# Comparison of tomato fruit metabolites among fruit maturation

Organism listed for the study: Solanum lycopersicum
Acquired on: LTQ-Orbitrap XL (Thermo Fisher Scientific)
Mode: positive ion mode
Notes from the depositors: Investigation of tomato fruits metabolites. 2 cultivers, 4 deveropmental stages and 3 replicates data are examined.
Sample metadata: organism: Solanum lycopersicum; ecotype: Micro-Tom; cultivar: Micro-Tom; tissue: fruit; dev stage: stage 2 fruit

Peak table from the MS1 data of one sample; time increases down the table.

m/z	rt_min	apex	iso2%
102.055	10.78	1.8e5	-
502.239	10.78	1.2e5	-
192.066	10.78	6.4e4	-
434.202	10.78	5.3e4	-
223.096	10.78	3.9e4	-
295.165	10.81	3.2e5	4
254.102	10.81	3.0e5	-
180.087	10.81	2.7e5	16
163.060	10.81	2.5e5	-
198.097	10.81	2.4e5	-
166.086	10.81	2.1e5	-
522.218	10.81	1.3e5	-
224.055	10.81	1.2e5	-
218.081	10.81	1.1e5	-
236.092	10.81	1.1e5	-
126.055	10.81	8.6e4	-
104.071	10.81	6.7e4	-
161.044	10.81	4.9e4	-
115.039	10.81	4.2e4	-
325.113	10.81	4.0e4	-
344.170	10.81	3.9e4	-
198.892	10.81	3.9e4	-
237.087	10.83	2.0e5	-
204.087	10.83	1.6e5	-
238.071	10.83	1.4e5	-
381.035	10.83	1.0e5	-
206.045	10.83	7.6e4	-
223.118	10.83	4.6e4	-
184.097	10.83	4.4e4	-
280.995	10.83	4.2e4	-
385.092	10.83	4.0e4	-
162.076	10.83	3.8e4	-
568.260	10.86	2.4e5	-
335.134	10.86	2.2e5	-
353.144	10.86	1.7e5	-
177.112	10.86	7.9e4	-
457.112	10.86	7.3e4	-
822.303	10.89	7.4e4	-
340.197	10.89	7.3e4	-
376.160	10.89	6.2e4	-
773.214	10.89	6.1e4	-
199.180	10.89	5.8e4	-
449.108	10.89	3.7e4	-
434.238	10.92	9.2e4	-
159.102	10.92	4.2e4	-
411.162	10.95	4.1e4	-
382.207	10.98	5.4e4	-
175.097	11.01	3.0e5	-
549.254	11.01	1.9e5	-
195.085	11.01	1.1e5	-
337.149	11.01	4.7e4	-
254.102	11.03	2.7e5	-
198.097	11.03	2.2e5	-
204.087	11.03	1.5e5	-
387.201	11.03	1.1e5	-
157.086	11.03	8.5e4	-
192.066	11.03	7.8e4	-
359.131	11.03	5.8e4	-
184.097	11.03	4.7e4	-
318.227	11.03	3.8e4	-
163.060	11.06	2.3e5	-
248.113	11.06	1.3e5	-
238.071	11.06	1.3e5	-
236.092	11.06	1.0e5	-
206.081	11.06	8.4e4	-
206.045	11.06	7.1e4	-
104.071	11.06	5.3e4	-
213.095	11.06	4.2e4	-
110.060	11.06	3.8e4	-
128.042	11.08	6.5e4	-
400.218	11.08	6.0e4	-
380.191	11.08	6.0e4	-
406.171	11.08	4.1e4	-
408.223	11.11	6.2e4	-
441.175	11.14	3.9e4	-
387.128	11.17	9.3e4	-
141.959	11.17	8.7e4	-
282.097	11.17	5.2e4	-
409.110	11.17	4.6e4	-
235.184	11.17	4.1e4	-
207.065	11.20	7.8e4	-
404.191	11.20	4.1e4	-
332.207	11.20	3.8e4	-
394.243	11.23	1.5e5	-
232.191	11.23	5.8e4	-
406.243	11.23	5.0e4	-
179.070	11.23	4.2e4	-
276.217	11.26	1.3e5	-
214.107	11.26	5.0e4	-
236.092	11.28	1.2e5	21
382.029	11.28	6.3e4	-
254.102	11.31	3.1e5	-
163.060	11.31	2.3e5	-
198.097	11.31	2.1e5	-
237.087	11.31	2.0e5	-
166.086	11.31	1.9e5	-
248.113	11.31	1.4e5	-
204.087	11.31	1.3e5	-
218.081	11.31	1.2e5	-
224.055	11.31	1.1e5	-
104.071	11.31	5.0e4	-
161.044	11.31	4.7e4	-
184.097	11.31	4.6e4	-
186.076	11.31	4.2e4	-
198.894	11.31	4.0e4	-
238.071	11.33	1.4e5	-
192.066	11.33	7.8e4	-
277.166	11.33	6.9e4	-
362.181	11.33	5.7e4	-
146.081	11.33	5.4e4	-
129.139	11.35	2.5e5	-
160.642	11.35	1.2e5	-
456.136	11.35	8.9e4	-
325.113	11.35	4.0e4	-
400.257	11.37	4.2e4	-
327.368	11.37	4.1e4	-
177.667	11.39	1.2e5	-
133.101	11.39	4.8e4	-
276.180	11.42	2.9e5	-
279.243	11.42	8.8e4	-
112.112	11.42	7.5e4	-
428.155	11.42	5.1e4	-
109.065	11.42	3.9e4	-
390.741	11.44	1.1e5	-
211.133	11.44	8.2e4	-
597.181	11.46	6.4e4	-
475.211	11.46	6.3e4	-
556.148	11.46	6.0e4	-
652.273	11.46	3.8e4	-
374.144	11.48	3.6e5	-
177.055	11.48	2.2e5	-
822.303	11.48	1.3e5	13
442.192	11.48	1.1e5	-
407.155	11.48	8.2e4	-
379.100	11.48	6.0e4	-
177.164	11.48	5.2e4	-
353.319	11.48	4.4e4	-
169.153	11.48	4.1e4	-
394.243	11.53	2.0e5	-
408.223	11.53	6.8e4	-
132.102	11.53	6.4e4	-
367.196	11.53	5.1e4	-
232.191	11.53	4.2e4	-
187.133	11.53	4.2e4	-
212.092	11.55	3.3e5	-
180.087	11.55	1.9e5	-
198.097	11.55	1.7e5	-
389.155	11.55	1.1e5	-
224.055	11.55	1.0e5	-
371.254	11.55	9.1e4	-
210.076	11.55	6.7e4	-
104.071	11.55	5.1e4	-
422.202	11.57	8.6e4	-
476.140	11.57	6.7e4	-
192.065	11.57	6.1e4	-
214.107	11.57	4.7e4	-
198.894	11.57	4.0e4	-
254.102	11.60	2.8e5	-
166.086	11.60	2.0e5	-
248.113	11.60	1.1e5	-
184.097	11.60	4.6e4	-
178.086	11.60	4.0e4	-
237.087	11.62	2.0e5	-
353.171	11.62	1.7e5	-
238.071	11.62	1.3e5	-
161.149	11.62	1.2e5	-
204.087	11.62	1.2e5	-
206.081	11.62	7.3e4	-
442.228	11.62	6.1e4	-
506.187	11.65	4.1e4	-
274.201	11.67	2.1e5	-
905.256	11.67	4.1e4	-
355.102	11.70	3.6e5	-
369.191	11.70	1.9e5	-
163.039	11.70	1.1e5	-
432.259	11.70	1.0e5	-
368.761	11.70	3.8e4	-
372.129	11.72	2.7e5	-
307.165	11.72	2.6e5	-
295.102	11.72	1.5e5	-
251.149	11.72	1.0e5	-
434.238	11.72	9.8e4	-
383.191	11.72	8.2e4	-
443.100	11.72	6.3e4	-
573.317	11.72	6.1e4	-
782.402	11.72	5.6e4	-
792.401	11.72	5.6e4	-
786.412	11.72	5.2e4	-
442.092	11.72	4.3e4	-
259.081	11.72	4.0e4	-
788.391	11.75	1.1e5	-
132.102	11.75	8.4e4	-
191.107	11.75	7.0e4	-
769.409	11.75	4.0e4	-
209.117	11.77	1.7e5	-
411.162	11.77	1.2e5	-
170.096	11.77	1.2e5	-
368.259	11.77	1.1e5	-
794.381	11.77	1.1e5	-
329.105	11.77	4.5e4	-
